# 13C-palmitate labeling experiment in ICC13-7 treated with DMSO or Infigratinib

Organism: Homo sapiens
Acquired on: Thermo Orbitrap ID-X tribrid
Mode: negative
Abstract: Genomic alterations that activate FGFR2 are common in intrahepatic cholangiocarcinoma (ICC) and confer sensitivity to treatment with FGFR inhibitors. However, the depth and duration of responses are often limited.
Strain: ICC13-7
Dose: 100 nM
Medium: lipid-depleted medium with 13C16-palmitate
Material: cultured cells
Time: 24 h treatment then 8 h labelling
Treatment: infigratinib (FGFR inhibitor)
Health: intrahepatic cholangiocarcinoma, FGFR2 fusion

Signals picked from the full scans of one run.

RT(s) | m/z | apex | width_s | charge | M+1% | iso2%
1387 | 90.971 | 1.5e5 | 8 | - | - | -
1387 | 96.970 | 8.9e4 | 26 | - | - | -
1388 | 122.967 | 3.9e5 | 13 | 1 | 1 | 1
1388 | 175.043 | 3.5e5 | 11 | 1 | 6 | 1
1388 | 138.942 | 2.3e5 | 5 | - | - | -
1388 | 118.958 | 1.1e5 | 11 | - | - | -
1390 | 116.960 | 1.5e6 | 11 | - | - | -
1390 | 94.981 | 1.5e6 | 8 | - | - | -
1390 | 204.913 | 1.4e6 | 22 | - | - | -
1390 | 138.941 | 7.1e5 | 5 | - | - | -
1390 | 160.949 | 6.1e5 | 5 | - | - | -
1390 | 166.957 | 5.7e5 | 19 | - | - | -
1390 | 116.959 | 5.1e5 | 11 | - | - | -
1392 | 162.960 | 4.8e5 | 11 | - | - | -
1392 | 122.968 | 4.0e5 | 5 | - | - | -
1393 | 116.960 | 1.4e6 | 11 | - | - | -
1393 | 138.941 | 5.9e5 | 8 | - | - | -
1395 | 94.981 | 1.5e6 | 11 | - | - | -
1395 | 76.970 | 6.6e5 | 13 | - | - | -
1395 | 160.949 | 4.5e5 | 11 | - | - | -
1395 | 90.971 | 2.2e5 | 16 | - | - | -
1398 | 160.949 | 4.5e5 | 13 | - | - | -
1398 | 122.967 | 3.7e5 | 13 | - | - | -
1399 | 160.949 | 3.3e5 | 11 | - | - | -
1399 | 116.929 | 1.0e5 | 16 | - | - | -
1399 | 156.943 | 9.7e4 | 13 | - | - | -
1400 | 94.981 | 1.6e6 | 11 | - | - | -
1400 | 116.960 | 1.1e6 | 8 | 1 | 0 | -
1400 | 138.941 | 4.2e5 | 8 | - | - | -
1400 | 144.975 | 4.1e5 | 11 | - | - | -
1401 | 122.967 | 4.6e5 | 11 | - | - | -
1401 | 160.949 | 4.1e5 | 8 | - | - | -
1401 | 175.043 | 3.9e5 | 8 | - | - | -
1401 | 188.939 | 3.0e5 | 5 | - | - | -
1403 | 116.960 | 1.0e6 | 6 | 1 | 0 | 1
1403 | 76.970 | 6.4e5 | 16 | - | - | -
1403 | 138.942 | 3.7e5 | 8 | - | - | -
1403 | 162.960 | 3.1e5 | 11 | - | - | -
1403 | 122.968 | 2.9e5 | 5 | - | - | -
1404 | 100.986 | 1.7e6 | 5 | - | - | -
1404 | 116.959 | 4.3e5 | 5 | 1 | 1 | 2
1404 | 122.967 | 3.5e5 | 5 | - | - | -
1404 | 160.949 | 2.9e5 | 12 | - | - | -
1404 | 138.942 | 1.4e5 | 5 | - | - | -
1404 | 175.043 | 1.2e5 | 5 | - | - | -
1406 | 138.941 | 3.5e5 | 11 | - | - | -
1406 | 105.000 | 1.2e5 | 11 | - | - | -
1406 | 156.943 | 1.1e5 | 5 | - | - | -
1407 | 122.967 | 4.2e5 | 11 | - | - | -
1407 | 144.975 | 1.3e5 | 5 | - | - | -
1407 | 162.960 | 9.4e4 | 14 | - | - | -
1409 | 116.960 | 8.1e5 | 5 | - | - | -
1409 | 144.975 | 3.6e5 | 8 | - | - | -
1409 | 182.931 | 3.1e5 | 8 | - | - | -
1409 | 160.949 | 2.8e5 | 8 | - | - | -
1409 | 78.959 | 1.9e5 | 33 | - | - | -
1409 | 100.986 | 1.6e6 | 5 | 1 | 0 | -
1409 | 175.043 | 4.1e5 | 8 | - | - | -
1409 | 116.959 | 3.9e5 | 8 | - | - | -
1409 | 166.957 | 3.5e5 | 14 | - | - | -
1409 | 122.968 | 2.9e5 | 5 | - | - | -
1409 | 162.960 | 2.9e5 | 16 | - | - | -
1409 | 188.939 | 2.7e5 | 11 | - | - | -
1411 | 144.975 | 3.4e5 | 8 | - | - | -
1411 | 156.943 | 1.2e5 | 16 | 1 | 1 | 15
1412 | 116.960 | 7.3e5 | 11 | - | - | -
1412 | 122.967 | 3.5e5 | 8 | - | - | -
1412 | 175.043 | 1.3e5 | 5 | - | - | -
1412 | 116.929 | 1.1e5 | 19 | - | - | -
1412 | 138.942 | 1.0e5 | 9 | - | - | -
1414 | 94.981 | 1.6e6 | 11 | 1 | 1 | 3
1414 | 100.986 | 1.5e6 | 8 | 1 | 0 | -
1414 | 76.970 | 6.9e5 | 14 | - | - | -
1414 | 144.975 | 3.2e5 | 5 | - | - | -
1415 | 175.043 | 4.4e5 | 8 | - | - | -
1415 | 122.967 | 3.2e5 | 5 | - | - | -
1415 | 160.949 | 2.7e5 | 11 | 1 | 2 | -
1415 | 100.986 | 1.9e5 | 5 | - | - | -
1417 | 94.981 | 1.6e6 | 11 | - | - | -
1417 | 166.957 | 3.2e5 | 8 | - | - | -
1418 | 160.949 | 2.1e5 | 5 | 1 | 2 | -
1418 | 138.941 | 2.1e5 | 24 | - | - | -
1419 | 94.981 | 1.6e6 | 8 | - | - | -
1419 | 100.986 | 1.6e6 | 8 | - | - | -
1419 | 212.075 | 7.2e5 | 35 | 1 | 0 | -
1419 | 96.970 | 1.4e5 | 8 | - | - | -
1419 | 105.000 | 1.3e5 | 8 | - | - | -
1420 | 122.967 | 3.1e5 | 8 | - | - | -
1420 | 116.960 | 2.9e5 | 5 | - | - | -
1420 | 100.985 | 2.0e5 | 8 | - | - | -
1420 | 144.975 | 1.7e5 | 10 | - | - | -
1420 | 175.043 | 1.6e5 | 8 | 1 | 18 | -
1422 | 188.939 | 3.5e5 | 24 | 1 | 2 | 1
1422 | 162.960 | 3.4e5 | 11 | - | - | -
1422 | 116.929 | 1.7e5 | 22 | - | - | -
1422 | 244.906 | 1.1e5 | 19 | - | - | -
1423 | 175.043 | 4.5e5 | 8 | 1 | 6 | -
1423 | 116.960 | 4.1e5 | 11 | - | - | -
1423 | 166.957 | 3.7e5 | 8 | - | - | -
1423 | 144.975 | 3.5e5 | 11 | - | - | -
1423 | 160.949 | 1.8e5 | 8 | - | - | -
1426 | 122.967 | 2.9e5 | 16 | - | - | -
1428 | 76.970 | 6.6e5 | 11 | - | - | -
1428 | 144.975 | 3.3e5 | 8 | - | - | -
1428 | 96.970 | 1.7e5 | 22 | - | - | -
1428 | 100.986 | 1.5e6 | 11 | - | - | -
1428 | 116.959 | 2.2e5 | 11 | 1 | 1 | 9
1428 | 160.949 | 1.5e5 | 11 | - | - | -
1430 | 76.970 | 6.8e5 | 16 | - | - | -
1430 | 175.043 | 4.4e5 | 8 | 1 | 6 | 3
1430 | 116.960 | 3.1e5 | 8 | 1 | 1 | 6
1430 | 144.975 | 3.0e5 | 11 | 1 | 1 | -
1430 | 105.000 | 1.3e5 | 14 | - | - | -
1431 | 138.942 | 1.1e5 | 14 | - | - | -
1433 | 94.981 | 1.6e6 | 11 | - | - | -
1433 | 100.986 | 1.4e6 | 14 | - | - | -
1433 | 212.075 | 7.7e5 | 16 | - | - | -
1433 | 144.975 | 3.2e5 | 16 | 1 | 1 | -
1433 | 166.957 | 3.1e5 | 14 | - | - | -
1433 | 162.960 | 3.1e5 | 14 | - | - | -
1433 | 78.959 | 2.0e5 | 16 | - | - | -
1433 | 204.913 | 2.0e5 | 27 | - | - | -
1433 | 194.906 | 9.2e4 | 14 | - | - | -
1434 | 175.043 | 4.6e5 | 11 | 1 | 6 | 3
1434 | 160.949 | 1.3e5 | 5 | 1 | 1 | 3
1436 | 76.970 | 6.6e5 | 11 | - | - | -
1437 | 122.968 | 2.2e5 | 8 | - | - | -
1437 | 116.960 | 2.2e5 | 19 | - | - | -
1437 | 156.943 | 1.4e5 | 22 | - | - | -
1438 | 94.981 | 1.7e6 | 11 | - | - | -
1438 | 116.960 | 2.4e5 | 8 | - | - | -
1438 | 160.949 | 1.2e5 | 6 | - | - | -
1439 | 188.939 | 2.0e5 | 8 | - | - | -
1439 | 175.043 | 1.9e5 | 6 | - | - | -
1441 | 90.971 | 3.5e5 | 44 | - | - | -
1442 | 100.986 | 2.4e5 | 5 | - | - | -
1442 | 122.967 | 2.2e5 | 11 | - | - | -
1442 | 116.959 | 1.5e5 | 8 | - | - | -
1442 | 166.958 | 1.0e5 | 5 | - | - | -
1442 | 160.949 | 1.0e5 | 11 | - | - | -
1444 | 188.939 | 1.9e5 | 9 | - | - | -
1445 | 100.986 | 1.3e6 | 8 | - | - | -
1447 | 76.970 | 6.9e5 | 19 | - | - | -
1447 | 175.043 | 4.8e5 | 8 | 1 | 5 | -
1447 | 144.975 | 2.5e5 | 8 | - | - | -
1447 | 194.906 | 1.2e5 | 16 | - | - | -
1447 | 160.949 | 9.2e4 | 8 | - | - | -
1447 | 172.958 | 8.9e4 | 8 | - | - | -
1447 | 144.975 | 3.7e5 | 16 | - | - | -
1447 | 116.929 | 1.7e5 | 11 | - | - | -
1447 | 156.943 | 1.4e5 | 15 | - | - | -
1449 | 100.986 | 1.5e6 | 11 | - | - | -
1449 | 162.960 | 1.0e6 | 5 | 1 | 1 | 1
1449 | 228.932 | 7.3e5 | 11 | - | - | -
1449 | 188.939 | 6.6e5 | 5 | 1 | 2 | 1
1449 | 122.968 | 4.3e5 | 11 | 1 | 1 | 1
1449 | 166.957 | 3.8e5 | 11 | - | - | -
1449 | 294.904 | 3.0e5 | 11 | - | - | -
1449 | 334.896 | 1.3e5 | 11 | - | - | -
1449 | 400.868 | 1.0e5 | 11 | - | - | -
1450 | 175.043 | 2.0e5 | 5 | - | - | -
1450 | 144.975 | 2.0e5 | 11 | - | - | -
1450 | 116.959 | 1.2e5 | 6 | - | - | -
1450 | 166.958 | 1.0e5 | 5 | - | - | -
1452 | 212.075 | 7.7e5 | 8 | - | - | -
1453 | 175.043 | 5.0e5 | 8 | - | - | -
1453 | 166.957 | 2.2e5 | 8 | - | - | -
1453 | 116.929 | 1.8e5 | 8 | - | - | -
1455 | 105.000 | 1.4e5 | 8 | - | - | -
1456 | 116.960 | 1.6e5 | 8 | - | - | -
1456 | 172.958 | 9.2e4 | 11 | - | - | -
1457 | 100.986 | 1.2e6 | 8 | - | - | -
1457 | 76.970 | 6.9e5 | 14 | - | - | -
1457 | 166.957 | 2.5e5 | 8 | - | - | -
1457 | 156.943 | 1.4e5 | 14 | 1 | 2 | 1
1458 | 122.968 | 1.9e5 | 8 | - | - | -
1458 | 116.960 | 1.0e5 | 11 | - | - | -
1458 | 166.957 | 1.0e5 | 11 | - | - | -
1460 | 94.981 | 1.7e6 | 11 | - | - | -
1460 | 144.975 | 2.3e5 | 8 | - | - | -
1460 | 78.959 | 2.1e5 | 14 | - | - | -
1461 | 175.043 | 4.9e5 | 5 | - | - | -
1461 | 156.943 | 1.4e5 | 6 | - | - | -
1463 | 100.986 | 1.1e6 | 14 | - | - | -
1463 | 76.970 | 6.9e5 | 11 | - | - | -
1463 | 144.975 | 2.6e5 | 8 | - | - | -
1463 | 162.960 | 1.6e5 | 7 | - | - | -
1463 | 105.000 | 1.5e5 | 7 | - | - | -
1463 | 116.960 | 1.2e5 | 11 | - | - | -
1464 | 116.929 | 2.1e5 | 11 | - | - | -
1464 | 122.968 | 1.7e5 | 7 | - | - | -
1464 | 194.906 | 1.2e5 | 14 | - | - | -
1464 | 172.958 | 1.0e5 | 8 | - | - | -
1466 | 212.075 | 8.0e5 | 16 | - | - | -
1466 | 90.971 | 3.8e5 | 19 | - | - | -
1466 | 156.943 | 1.3e5 | 4 | - | - | -
1467 | 175.043 | 5.2e5 | 8 | - | - | -
1468 | 76.970 | 6.7e5 | 11 | - | - | -
1468 | 144.975 | 2.6e5 | 5 | 1 | 1 | -
1469 | 175.043 | 2.1e5 | 5 | 1 | 16 | 1
1469 | 122.967 | 1.8e5 | 11 | - | - | -
1471 | 94.981 | 1.7e6 | 11 | - | - | -
1471 | 144.975 | 2.5e5 | 7 | 1 | 1 | -
1471 | 156.943 | 1.5e5 | 17 | 1 | 1 | 1
1472 | 100.986 | 1.1e6 | 11 | - | - | -
1472 | 122.968 | 2.1e5 | 8 | - | - | -
1472 | 188.939 | 1.3e5 | 11 | - | - | -
1472 | 116.960 | 9.6e4 | 19 | - | - | -
1474 | 76.970 | 6.8e5 | 8 | - | - | -
1474 | 144.975 | 2.3e5 | 11 | - | - | -
1474 | 105.000 | 1.3e5 | 11 | - | - | -
1475 | 175.043 | 4.7e5 | 11 | 1 | 7 | -
1475 | 172.958 | 9.6e4 | 11 | - | - | -
1477 | 144.975 | 2.2e5 | 6 | - | - | -
1477 | 116.929 | 2.0e5 | 16 | - | - | -
1477 | 166.957 | 2.1e5 | 22 | - | - | -
1477 | 122.967 | 2.0e5 | 8 | - | - | -
1479 | 94.981 | 1.7e6 | 11 | - | - | -
1479 | 100.986 | 1.1e6 | 8 | 1 | 0 | 1
1479 | 76.970 | 6.8e5 | 8 | - | - | -
1479 | 78.959 | 2.0e5 | 19 | - | - | -
1479 | 122.968 | 1.3e5 | 8 | - | - | -
1480 | 144.975 | 1.9e5 | 8 | - | - | -
1480 | 166.957 | 9.4e4 | 11 | - | - | -
1482 | 100.986 | 1.0e6 | 8 | - | - | -
1482 | 144.975 | 2.2e5 | 8 | - | - | -
1482 | 194.906 | 1.4e5 | 15 | - | - | -
1482 | 105.000 | 1.3e5 | 5 | - | - | -
1483 | 100.986 | 2.6e5 | 5 | - | - | -
1483 | 122.967 | 1.6e5 | 11 | - | - | -
1486 | 175.043 | 5.0e5 | 8 | - | - | -
1486 | 144.975 | 2.4e5 | 14 | - | - | -
1486 | 122.968 | 1.7e5 | 5 | - | - | -
1486 | 156.943 | 1.5e5 | 19 | - | - | -
1487 | 94.981 | 1.6e6 | 11 | - | - | -
1487 | 100.986 | 1.2e6 | 14 | - | - | -
1487 | 212.075 | 7.8e5 | 22 | 1 | 11 | -
1487 | 76.970 | 6.9e5 | 16 | - | - | -
1487 | 162.960 | 2.6e5 | 5 | 1 | 1 | 1
1487 | 116.929 | 2.1e5 | 16 | - | - | -
1487 | 188.939 | 1.9e5 | 14 | 1 | 2 | -
1487 | 105.000 | 1.4e5 | 9 | - | - | -
1487 | 228.932 | 1.4e5 | 68 | - | - | -
1488 | 175.043 | 2.2e5 | 5 | - | - | -
1488 | 166.958 | 9.0e4 | 8 | - | - | -
1488 | 116.929 | 8.5e4 | 9 | - | - | -
1490 | 162.960 | 1.2e5 | 11 | 1 | 3 | 3
1491 | 175.043 | 5.4e5 | 5 | - | - | -
1491 | 194.906 | 1.6e5 | 5 | - | - | -
1491 | 172.958 | 1.1e5 | 30 | - | - | -
1493 | 76.970 | 7.1e5 | 19 | - | - | -
1493 | 96.970 | 1.7e5 | 11 | - | - | -
1493 | 166.957 | 1.7e5 | 11 | - | - | -
1496 | 194.906 | 1.1e5 | 11 | - | - | -
1496 | 116.929 | 2.0e5 | 14 | - | - | -
1496 | 122.967 | 1.4e5 | 11 | - | - | -
1498 | 100.986 | 1.0e6 | 8 | - | - | -
1498 | 105.000 | 1.4e5 | 12 | - | - | -
1499 | 175.043 | 2.3e5 | 14 | 1 | 14 | 6
1499 | 194.906 | 1.3e5 | 6 | - | - | -
1502 | 100.986 | 1.1e6 | 8 | - | - | -
1502 | 175.043 | 5.0e5 | 14 | 1 | 6 | -
1502 | 166.957 | 2.3e5 | 14 | - | - | -
1502 | 156.943 | 1.6e5 | 11 | - | - | -
1504 | 212.075 | 8.0e5 | 19 | - | - | -
1504 | 90.971 | 4.1e5 | 19 | - | - | -
1504 | 162.960 | 2.0e5 | 11 | - | - | -
1504 | 188.939 | 1.4e5 | 14 | 1 | 3 | -
1505 | 144.975 | 1.9e5 | 16 | - | - | -
1505 | 122.967 | 1.5e5 | 8 | - | - | -
1506 | 76.970 | 6.9e5 | 14 | - | - | -
1506 | 116.929 | 2.1e5 | 24 | - | - | -
1506 | 188.939 | 1.5e5 | 10 | 1 | 2 | -
1507 | 144.975 | 2.6e5 | 14 | - | - | -
1507 | 194.906 | 1.5e5 | 11 | - | - | -
1507 | 122.967 | 1.4e5 | 11 | - | - | -
1509 | 94.981 | 1.7e6 | 11 | - | - | -
1509 | 100.986 | 9.3e5 | 8 | - | - | -
1509 | 175.043 | 5.4e5 | 7 | - | - | -
1510 | 166.957 | 1.5e5 | 5 | - | - | -
1512 | 212.075 | 8.3e5 | 24 | - | - | -
1512 | 76.970 | 6.7e5 | 14 | - | - | -
1512 | 175.043 | 5.6e5 | 12 | - | - | -
1513 | 194.906 | 1.6e5 | 8 | - | - | -
1513 | 122.967 | 1.4e5 | 10 | - | - | -
1513 | 172.958 | 1.1e5 | 14 | - | - | -
1515 | 100.986 | 9.0e5 | 8 | - | - | -
1515 | 116.929 | 2.2e5 | 5 | - | - | -
1515 | 156.943 | 1.5e5 | 11 | - | - | -
1515 | 116.929 | 9.1e4 | 5 | - | - | -
1515 | 166.957 | 8.6e4 | 8 | - | - | -
1520 | 100.986 | 9.7e5 | 8 | - | - | -
1520 | 194.906 | 1.5e5 | 8 | - | - | -
1520 | 162.960 | 1.0e5 | 14 | - | - | -
1520 | 188.939 | 9.5e4 | 9 | - | - | -
1521 | 144.975 | 2.1e5 | 9 | 1 | 1 | -
1521 | 166.957 | 1.6e5 | 22 | - | - | -
1521 | 122.968 | 1.3e5 | 8 | - | - | -
1521 | 172.958 | 1.1e5 | 14 | - | - | -
1523 | 100.986 | 8.8e5 | 11 | - | - | -
1523 | 76.970 | 6.8e5 | 11 | - | - | -
1523 | 156.943 | 1.4e5 | 14 | - | - | -
1526 | 144.975 | 1.8e5 | 5 | 1 | 2 | 2
1526 | 122.968 | 1.2e5 | 8 | - | - | -
1528 | 100.986 | 8.7e5 | 8 | - | - | -
1529 | 116.929 | 2.1e5 | 14 | - | - | -
1529 | 194.906 | 1.6e5 | 24 | - | - | -
1529 | 172.958 | 1.2e5 | 11 | - | - | -
1531 | 76.970 | 6.6e5 | 11 | - | - | -
1531 | 188.939 | 9.1e4 | 8 | - | - | -
1532 | 175.043 | 5.4e5 | 27 | 1 | 2 | -
1532 | 100.986 | 2.4e5 | 8 | - | - | -
1534 | 100.986 | 8.9e5 | 5 | - | - | -
1534 | 90.971 | 4.5e5 | 44 | - | - | -
1534 | 116.929 | 2.1e5 | 8 | - | - | -
1535 | 100.986 | 2.6e5 | 11 | - | - | -
1535 | 144.975 | 1.9e5 | 5 | - | - | -
1535 | 122.968 | 1.5e5 | 5 | - | - | -
1535 | 156.943 | 1.4e5 | 8 | 1 | 1 | -
1537 | 166.957 | 1.3e5 | 5 | - | - | -
1537 | 122.967 | 1.2e5 | 16 | - | - | -
1537 | 116.928 | 8.9e4 | 11 | - | - | -
1537 | 188.939 | 8.4e4 | 5 | - | - | -
1539 | 100.986 | 8.7e5 | 5 | - | - | -
1539 | 212.075 | 8.1e5 | 30 | 1 | 0 | 4
1539 | 76.970 | 7.2e5 | 22 | - | - | -
1539 | 116.929 | 2.1e5 | 5 | - | - | -
1539 | 172.958 | 1.1e5 | 14 | - | - | -
1540 | 100.986 | 2.4e5 | 5 | - | - | -
1542 | 105.000 | 1.5e5 | 35 | - | - | -
1542 | 233.166 | 9.2e4 | 139 | - | - | -
1543 | 144.975 | 1.8e5 | 11 | - | - | -
1545 | 100.986 | 9.3e5 | 5 | - | - | -
1545 | 156.943 | 1.4e5 | 7 | 1 | 2 | 1
1545 | 188.939 | 9.4e4 | 8 | 1 | 5 | -
1545 | 175.043 | 5.4e5 | 8 | - | - | -
1545 | 144.975 | 2.5e5 | 14 | - | - | -
1545 | 116.929 | 2.1e5 | 5 | - | - | -
1545 | 122.968 | 1.7e5 | 11 | - | - | -
1547 | 100.986 | 1.1e6 | 11 | - | - | -
1547 | 162.960 | 2.4e5 | 5 | 1 | 1 | -
1547 | 166.957 | 2.2e5 | 10 | - | - | -
1547 | 156.943 | 1.6e5 | 23 | - | - | -
1548 | 122.967 | 1.1e5 | 11 | - | - | -
1548 | 116.929 | 9.5e4 | 7 | - | - | -
1550 | 76.970 | 6.5e5 | 8 | - | - | -
1550 | 116.929 | 2.1e5 | 8 | - | - | -
1550 | 144.975 | 1.9e5 | 11 | - | - | -
1551 | 100.986 | 2.5e5 | 8 | 1 | 3 | -
1551 | 122.967 | 1.3e5 | 8 | 1 | 1 | -
1551 | 172.958 | 1.2e5 | 8 | - | - | -
1553 | 76.970 | 6.6e5 | 8 | - | - | -
1553 | 175.043 | 5.6e5 | 11 | 1 | 5 | 3
1553 | 90.971 | 4.7e5 | 19 | - | - | -
1554 | 194.906 | 1.7e5 | 11 | - | - | -
1554 | 166.957 | 1.2e5 | 5 | - | - | -
1554 | 122.968 | 1.1e5 | 5 | 1 | 2 | -
1555 | 100.986 | 7.8e5 | 6 | 1 | 1 | -
1556 | 100.986 | 2.6e5 | 5 | 1 | 3 | -
1556 | 122.967 | 1.6e5 | 8 | - | - | -
1556 | 166.957 | 1.1e5 | 12 | - | - | -
1558 | 94.981 | 1.7e6 | 8 | - | - | -
1558 | 76.970 | 6.6e5 | 11 | - | - | -
1558 | 172.958 | 1.2e5 | 11 | 1 | 1 | 2
1559 | 175.043 | 5.7e5 | 8 | 1 | 2 | 2
1559 | 116.929 | 2.3e5 | 11 | - | - | -
1559 | 144.975 | 2.1e5 | 8 | - | - | -
1559 | 122.967 | 1.1e5 | 11 | - | - | -
1559 | 194.906 | 9.7e4 | 11 | - | - | -
1561 | 100.986 | 8.4e5 | 5 | 1 | 0 | -
1562 | 194.906 | 1.7e5 | 8 | - | - | -
1562 | 122.968 | 1.1e5 | 5 | - | - | -
1564 | 100.986 | 1.0e6 | 11 | 1 | 0 | -
1564 | 76.970 | 6.4e5 | 16 | - | - | -
1564 | 166.957 | 1.6e5 | 11 | - | - | -
1564 | 116.929 | 2.4e5 | 8 | - | - | -
1564 | 175.043 | 2.4e5 | 5 | 1 | 1 | -
1564 | 144.975 | 1.8e5 | 14 | - | - | -
1564 | 122.967 | 1.1e5 | 6 | - | - | -
1564 | 172.958 | 1.1e5 | 14 | - | - | -
1566 | 144.975 | 1.8e5 | 10 | - | - | -
1566 | 116.929 | 9.6e4 | 11 | - | - | -
1567 | 175.043 | 5.5e5 | 11 | - | - | -
1567 | 100.986 | 2.3e5 | 8 | - | - | -
1569 | 144.975 | 1.6e5 | 8 | - | - | -
1569 | 105.000 | 1.3e5 | 5 | - | - | -
1570 | 100.986 | 2.3e5 | 5 | - | - | -
1570 | 194.906 | 1.6e5 | 11 | - | - | -
1570 | 166.957 | 1.2e5 | 5 | - | - | -
1570 | 122.967 | 1.1e5 | 11 | - | - | -
1572 | 94.981 | 1.7e6 | 11 | - | - | -
1572 | 212.075 | 7.5e5 | 16 | - | - | -
1572 | 90.971 | 4.9e5 | 11 | - | - | -
1572 | 116.929 | 2.2e5 | 11 | - | - | -
1573 | 100.986 | 8.4e5 | 5 | - | - | -
1573 | 175.043 | 2.4e5 | 5 | - | - | -
1573 | 144.975 | 1.7e5 | 14 | - | - | -
1573 | 122.968 | 1.0e5 | 8 | - | - | -
1573 | 194.906 | 1.0e5 | 11 | - | - | -
1574 | 76.970 | 6.3e5 | 14 | - | - | -
